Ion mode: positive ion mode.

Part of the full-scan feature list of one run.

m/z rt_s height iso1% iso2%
147.049 112 4.2e1 - -
119.055 112 2.0e1 - -
538.137 112 2.0e1 - -
199.944 112 7.1e0 - -
124.044 112 6.1e0 - -
123.046 113 4.9e1 - -
213.984 113 3.8e1 - -
130.053 113 3.3e1 - -
189.963 113 2.8e1 - -
298.566 113 2.1e1 - -
215.979 113 1.3e1 - -
219.138 113 1.9e1 - -
188.999 113 1.1e1 - -
667.075 113 1.0e1 - -
102.020 113 6.4e0 - -
115.972 114 7.1e0 - -
449.214 114 6.1e0 - -
159.029 114 1.2e1 - -
130.048 115 1.3e1 - -
154.969 115 1.0e1 - -
143.965 116 9.1e0 - -
155.005 116 2.0e1 - -
219.045 116 9.1e0 - -
449.223 117 6.1e0 - -
102.095 118 2.0e1 - -
128.957 119 2.3e1 - -
411.030 119 1.1e1 - -
155.023 119 6.6e0 - -
117.932 120 6.1e0 - -
158.002 120 1.1e1 - -
169.978 120 6.1e0 - -
140.964 121 6.1e0 - -
116.071 122 1.9e1 - -
133.108 123 4.5e1 - -
155.000 123 1.7e1 - -
130.015 124 7.1e0 - -
158.007 124 1.2e1 - -
114.977 125 1.2e1 - -
201.017 125 9.1e0 - -
100.512 125 8.1e0 - -
